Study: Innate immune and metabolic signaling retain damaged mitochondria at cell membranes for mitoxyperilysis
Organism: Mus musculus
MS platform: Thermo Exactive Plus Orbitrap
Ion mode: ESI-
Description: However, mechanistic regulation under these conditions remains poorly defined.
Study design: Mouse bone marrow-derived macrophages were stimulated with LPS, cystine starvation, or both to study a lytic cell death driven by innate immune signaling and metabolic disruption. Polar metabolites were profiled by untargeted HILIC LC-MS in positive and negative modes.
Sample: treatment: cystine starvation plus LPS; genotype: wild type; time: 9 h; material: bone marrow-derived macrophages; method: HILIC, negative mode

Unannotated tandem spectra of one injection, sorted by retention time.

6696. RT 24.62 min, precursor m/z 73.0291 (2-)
73.0291 <100>
78.8599 <1>
66.9391 <1>
75.5499 <1>
54.0535 <1>
56.3215 <1>
57.2259 <1>

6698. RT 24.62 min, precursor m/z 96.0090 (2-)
96.0090 <100>
77.9693 <52>
52.0186 <39>
68.0137 <35>
78.9587 <22>
50.0029 <5>
65.0343 <5>
66.5129 <4>
74.0611 <4>
64.2065 <4>
99.1409 <4>
53.5717 <4>
57.4389 <4>
63.3548 <4>
99.7665 <4>

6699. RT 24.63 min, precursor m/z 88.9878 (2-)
59.0133 <100>
60.9926 <43>
88.9878 <19>
105.2206 <4>
99.2126 <4>

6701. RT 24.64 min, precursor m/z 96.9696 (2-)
78.9587 <100>
96.9695 <23>

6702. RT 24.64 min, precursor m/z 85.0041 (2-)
85.0041 <100>
57.9928 <6>
87.4120 <1>
90.5707 <1>
52.6719 <1>
90.6577 <1>
75.6012 <1>
60.0591 <1>
65.6587 <1>
81.9772 <1>
71.5334 <1>
53.9799 <1>
63.4307 <1>
54.3331 <1>
58.8193 <1>
53.7585 <1>
53.3947 <1>
59.0642 <1>
63.1827 <1>
63.1872 <1>
53.0714 <1>
58.2451 <1>
51.8329 <1>

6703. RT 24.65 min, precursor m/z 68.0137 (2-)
68.0137 <100>
50.0029 <59>

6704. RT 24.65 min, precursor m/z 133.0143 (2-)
115.0037 <100>
133.0143 <47>
71.0134 <42>
72.9927 <11>
89.0243 <8>

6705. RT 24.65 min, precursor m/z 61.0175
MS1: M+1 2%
61.0176 <100>
60.9881 <6>
60.9925 <3>

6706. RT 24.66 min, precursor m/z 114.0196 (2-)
96.0090 <100>
72.9927 <21>
114.0196 <14>
52.0186 <11>
72.0087 <8>

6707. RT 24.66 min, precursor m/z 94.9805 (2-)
76.9697 <100>
94.9805 <66>

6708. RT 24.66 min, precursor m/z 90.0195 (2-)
90.0194 <100>
106.0107 <22>
72.0087 <21>
97.6907 <19>
52.2527 <18>
106.3785 <18>
62.2060 <16>
58.5006 <16>
53.0020 <15>
57.5354 <15>

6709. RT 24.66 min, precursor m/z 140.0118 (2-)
78.9587 <100>
140.0120 <7>

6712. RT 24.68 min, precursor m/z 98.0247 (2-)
98.0247 <100>
118.2531 <1>
118.1790 <1>
65.9378 <1>
114.9247 <1>
71.0135 <1>
64.4464 <1>
60.0743 <1>

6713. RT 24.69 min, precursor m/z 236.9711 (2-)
59.0133 <100>
133.9682 <9>
177.9579 <7>
194.9817 <6>

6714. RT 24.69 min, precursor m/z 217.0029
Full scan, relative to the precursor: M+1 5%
59.0133 <100>
174.9925 <48>
217.0032 <10>
96.9696 <7>

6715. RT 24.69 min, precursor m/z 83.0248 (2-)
83.0248 <100>
65.0140 <13>
68.0010 <4>
91.6314 <2>
65.9980 <2>
89.1692 <2>
74.3720 <2>
89.2642 <2>
57.0897 <2>
63.1241 <2>
57.7656 <2>
53.0410 <2>
56.2701 <2>
71.4651 <2>
64.9184 <2>
58.5357 <2>
52.4801 <1>

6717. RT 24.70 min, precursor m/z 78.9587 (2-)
78.9587 <100>

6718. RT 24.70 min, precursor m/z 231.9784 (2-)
59.0133 <100>
187.9888 <11>

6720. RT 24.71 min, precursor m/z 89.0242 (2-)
59.0133 <100>
89.0242 <98>
60.9925 <53>
80.4758 <6>
71.8870 <5>
74.8540 <5>
108.9605 <5>
63.5131 <5>
66.4860 <5>
58.5370 <4>

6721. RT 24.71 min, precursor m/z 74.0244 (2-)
74.0244 <100>
57.9928 <44>
58.0054 <14>
65.2580 <2>
54.3496 <2>
86.5449 <2>
92.8764 <2>
50.6422 <2>
50.3036 <2>
51.0455 <2>

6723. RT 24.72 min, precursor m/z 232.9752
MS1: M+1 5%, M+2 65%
59.0133 <100>
188.9856 <6>

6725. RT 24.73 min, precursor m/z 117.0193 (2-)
73.0291 <100>
117.0193 <27>
99.0087 <10>

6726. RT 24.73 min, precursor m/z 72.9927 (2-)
72.9927 <100>
65.2508 <1>
53.7784 <1>
59.2342 <1>

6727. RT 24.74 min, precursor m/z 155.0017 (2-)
59.0131 <100>
172.9575 <89>
96.9694 <59>
84.0452 <47>
128.0354 <39>
78.9587 <35>
72.9928 <33>
169.0461 <22>
72.4895 <22>
99.3169 <22>
88.3312 <21>
61.8798 <21>
62.3967 <20>
87.9778 <20>
56.8916 <20>
72.9389 <20>
68.8402 <19>
79.3954 <19>
81.2032 <19>
85.2799 <19>
74.0286 <19>
50.1219 <19>
55.4857 <19>
74.8230 <18>
73.9112 <18>
72.9452 <18>
51.2936 <17>

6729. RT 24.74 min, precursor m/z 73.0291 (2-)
73.0291 <100>
88.6656 <1>
57.0039 <1>
75.6627 <1>
66.2207 <1>
63.0725 <1>
78.0723 <1>
78.3134 <1>
87.6200 <1>
53.1706 <1>
58.5490 <1>
55.2731 <1>
79.1661 <1>
68.0507 <1>
54.0145 <1>

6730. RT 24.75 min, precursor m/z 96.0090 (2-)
96.0090 <100>
77.9692 <78>
52.0186 <61>
78.9587 <48>
68.0136 <42>
97.7680 <7>
52.9608 <7>
94.1153 <7>
87.0498 <6>
78.9255 <6>
108.0941 <6>
53.1474 <6>
58.7345 <6>
63.7480 <6>
55.2930 <5>

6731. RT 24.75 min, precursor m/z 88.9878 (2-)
59.0133 <100>
60.9926 <44>
88.9879 <23>

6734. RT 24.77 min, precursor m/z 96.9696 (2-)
78.9587 <100>
96.9696 <21>

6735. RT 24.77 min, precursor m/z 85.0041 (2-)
85.0041 <100>
57.9928 <9>
71.8059 <1>
72.0616 <1>
86.6377 <1>
60.9026 <1>
72.0985 <1>
65.0882 <1>

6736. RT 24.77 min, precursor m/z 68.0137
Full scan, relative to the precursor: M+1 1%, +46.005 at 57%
68.0137 <100>
50.0029 <53>
65.9980 <3>

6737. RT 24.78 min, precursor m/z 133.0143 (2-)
115.0037 <100>
133.0143 <43>
71.0134 <40>
72.9927 <11>
89.0242 <8>

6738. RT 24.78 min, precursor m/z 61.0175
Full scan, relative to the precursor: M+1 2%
61.0175 <100>
60.9880 <5>
60.9925 <3>

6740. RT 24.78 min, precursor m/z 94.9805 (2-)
76.9697 <100>
94.9805 <61>

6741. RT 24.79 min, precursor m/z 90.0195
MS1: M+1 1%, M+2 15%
90.0194 <100>
72.0086 <19>
53.0398 <13>
63.9447 <13>

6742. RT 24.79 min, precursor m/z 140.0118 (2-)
78.9587 <100>
140.0119 <7>

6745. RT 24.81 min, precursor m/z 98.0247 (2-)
98.0247 <100>
71.0134 <1>
70.5794 <1>
58.8600 <1>
64.7910 <1>
68.0199 <1>
64.5839 <1>
66.1176 <1>

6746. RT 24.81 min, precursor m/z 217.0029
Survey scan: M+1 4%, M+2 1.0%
59.0133 <100>
174.9925 <44>
217.0028 <9>
96.9695 <5>

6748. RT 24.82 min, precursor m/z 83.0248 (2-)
83.0248 <100>
65.0140 <15>
68.0011 <9>
91.6342 <2>
65.9981 <2>
57.2872 <2>
87.3465 <2>
79.7616 <2>
77.3908 <2>
51.2512 <2>

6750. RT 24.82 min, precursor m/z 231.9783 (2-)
59.0133 <100>
187.9886 <7>

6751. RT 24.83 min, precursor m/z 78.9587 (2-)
78.9587 <100>

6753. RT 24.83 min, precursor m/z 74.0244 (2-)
74.0244 <100>
57.9929 <42>
58.0055 <12>
57.1000 <2>
66.7170 <2>
58.7732 <2>

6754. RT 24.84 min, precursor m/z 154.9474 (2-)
154.9474 <100>
172.9581 <8>
59.0133 <5>
96.9696 <3>
84.0452 <3>
72.9927 <2>
174.7706 <2>
163.6267 <1>
140.9826 <1>
161.2648 <1>
128.5995 <1>
78.9588 <1>
74.0242 <1>

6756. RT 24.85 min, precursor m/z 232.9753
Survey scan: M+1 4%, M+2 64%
59.0133 <100>
188.9856 <6>

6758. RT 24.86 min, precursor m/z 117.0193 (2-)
73.0291 <100>
117.0193 <27>
99.0087 <10>

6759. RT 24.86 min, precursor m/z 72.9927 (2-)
72.9927 <100>
54.6710 <1>
64.0863 <1>
67.3297 <1>
63.2644 <1>
62.2470 <1>
57.4082 <1>

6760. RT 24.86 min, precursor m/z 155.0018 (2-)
172.9581 <100>
59.0132 <94>
72.9927 <47>
96.9695 <45>
84.0453 <35>
170.1002 <20>
90.3257 <20>
166.9183 <19>
114.3925 <19>
59.9987 <18>
57.4511 <18>
133.1124 <18>
169.1231 <18>
88.5367 <17>
72.0176 <17>
54.9232 <15>
57.2143 <15>

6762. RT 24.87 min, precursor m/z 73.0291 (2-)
73.0291 <100>
89.0540 <1>
75.1745 <1>
75.5617 <1>
59.7451 <1>
80.4961 <1>
67.0102 <1>
52.2579 <1>

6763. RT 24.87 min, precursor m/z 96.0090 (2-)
96.0090 <100>
77.9693 <50>
52.0186 <43>
68.0137 <40>
78.9587 <9>
50.0029 <7>
77.5124 <6>
72.9528 <5>
80.4087 <5>
53.8407 <5>
63.9641 <5>
62.9204 <4>
82.0448 <4>
53.5266 <4>
57.4214 <4>
66.1650 <4>

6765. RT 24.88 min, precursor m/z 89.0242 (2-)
59.0133 <100>
89.0242 <85>
60.9926 <39>
62.4757 <5>
65.6786 <5>
62.1827 <5>
80.4441 <4>
66.9790 <4>

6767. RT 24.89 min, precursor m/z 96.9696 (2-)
78.9587 <100>
96.9696 <23>

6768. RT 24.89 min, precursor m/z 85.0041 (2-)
85.0041 <100>
57.9929 <10>
95.1574 <1>
99.6905 <1>
74.6709 <1>
80.0881 <1>
90.6202 <1>
72.0517 <1>
64.4089 <1>
90.7212 <1>
62.0683 <1>
65.5611 <1>
70.3468 <1>
